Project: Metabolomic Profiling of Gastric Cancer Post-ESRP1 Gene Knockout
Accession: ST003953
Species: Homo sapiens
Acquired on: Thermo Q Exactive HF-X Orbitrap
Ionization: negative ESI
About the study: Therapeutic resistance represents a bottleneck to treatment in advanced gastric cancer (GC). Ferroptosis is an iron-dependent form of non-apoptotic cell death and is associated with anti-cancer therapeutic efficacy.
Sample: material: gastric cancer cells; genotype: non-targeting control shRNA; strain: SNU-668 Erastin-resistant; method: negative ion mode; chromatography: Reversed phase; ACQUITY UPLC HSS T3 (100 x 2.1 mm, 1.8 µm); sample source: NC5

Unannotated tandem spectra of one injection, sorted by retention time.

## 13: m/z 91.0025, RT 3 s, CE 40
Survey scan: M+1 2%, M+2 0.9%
{90.932, 100}

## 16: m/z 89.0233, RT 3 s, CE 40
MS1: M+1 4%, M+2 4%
{89.023, 100};{71.012, 3};{87.008, 2};{65.616, 1}

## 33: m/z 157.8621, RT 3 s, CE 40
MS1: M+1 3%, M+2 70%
{130.983, 100};{102.988, 31};{157.862, 19};{86.993, 19};{114.988, 16};{125.872, 15};{70.998, 11};{115.920, 10};{100.933, 9};{141.867, 9}
{131.984, 7};{127.869, 7};{122.893, 5}

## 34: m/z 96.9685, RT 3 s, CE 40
{78.958, 100};{79.956, 21}

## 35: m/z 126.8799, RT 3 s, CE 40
{126.879, 100};{86.673, 7}

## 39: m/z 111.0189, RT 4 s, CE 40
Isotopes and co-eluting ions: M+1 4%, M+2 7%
{111.019, 100};{110.924, 34}

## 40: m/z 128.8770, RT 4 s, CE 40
{128.877, 100};{102.987, 27};{61.987, 15};{96.872, 15}

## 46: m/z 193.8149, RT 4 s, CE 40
{160.841, 100};{158.846, 10};{193.815, 4}

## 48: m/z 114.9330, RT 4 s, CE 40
{99.925, 100};{114.933, 31};{97.930, 7}

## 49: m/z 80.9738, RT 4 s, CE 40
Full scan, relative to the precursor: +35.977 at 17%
{69.457, 100};{51.923, 95};{73.984, 89}

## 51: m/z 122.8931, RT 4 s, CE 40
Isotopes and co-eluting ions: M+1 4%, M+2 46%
{122.893, 100};{87.925, 14};{80.157, 8}

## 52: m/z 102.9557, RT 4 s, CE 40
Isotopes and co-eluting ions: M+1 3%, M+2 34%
{55.333, 100}

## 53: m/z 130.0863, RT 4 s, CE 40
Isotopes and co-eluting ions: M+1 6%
{130.086, 100};{102.987, 56};{85.065, 12}

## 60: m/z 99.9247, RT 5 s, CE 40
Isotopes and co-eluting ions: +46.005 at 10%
{99.925, 100};{70.385, 4}

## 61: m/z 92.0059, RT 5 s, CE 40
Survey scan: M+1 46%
{82.077, 100};{60.961, 92};{61.064, 90};{85.941, 89};{50.044, 88};{71.993, 86}

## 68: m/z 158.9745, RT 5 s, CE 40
{130.983, 100};{102.988, 35};{114.987, 21};{86.993, 18};{115.919, 16};{131.984, 14};{100.932, 13};{132.980, 11};{70.998, 10};{127.869, 7}
{158.977, 5};{141.867, 5};{103.988, 4};{104.985, 4};{115.989, 3};{87.994, 2};{116.986, 2};{116.926, 2}

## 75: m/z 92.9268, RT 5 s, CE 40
{92.928, 100};{80.150, 16};{51.010, 12};{65.472, 10}

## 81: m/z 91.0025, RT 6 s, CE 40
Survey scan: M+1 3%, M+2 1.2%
{90.932, 100};{91.027, 10}

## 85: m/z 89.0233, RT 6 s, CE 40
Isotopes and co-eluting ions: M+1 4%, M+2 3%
{89.023, 100};{71.013, 2};{87.008, 2};{80.083, 1}

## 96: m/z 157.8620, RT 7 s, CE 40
{130.983, 100};{102.988, 30};{86.993, 19};{114.988, 18};{157.862, 17};{115.920, 14};{100.933, 13};{70.998, 11};{125.872, 10};{131.984, 5}
{127.869, 4};{122.893, 3};{141.867, 3};{103.989, 2}

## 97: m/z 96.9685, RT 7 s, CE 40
{78.958, 100};{79.956, 32}

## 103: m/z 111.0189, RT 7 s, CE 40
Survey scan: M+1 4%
{111.020, 100};{50.432, 17}

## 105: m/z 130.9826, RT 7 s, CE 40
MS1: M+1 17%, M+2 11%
{115.920, 100};{102.987, 38};{100.932, 19}

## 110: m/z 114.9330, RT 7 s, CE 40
{99.925, 100};{114.933, 32};{97.930, 6}

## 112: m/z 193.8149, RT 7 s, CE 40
{160.841, 100};{158.846, 10};{193.815, 4}

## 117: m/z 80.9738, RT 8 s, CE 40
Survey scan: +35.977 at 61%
{54.115, 100}

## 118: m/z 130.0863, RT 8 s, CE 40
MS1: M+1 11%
{130.086, 100};{102.987, 43};{86.992, 10};{61.938, 9}

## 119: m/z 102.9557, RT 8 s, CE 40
{74.992, 100}

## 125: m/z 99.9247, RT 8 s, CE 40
{99.925, 100};{83.048, 4};{59.691, 4};{80.154, 3};{56.353, 3}

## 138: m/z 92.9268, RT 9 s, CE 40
{92.927, 100};{60.238, 15};{60.095, 14};{84.788, 13}
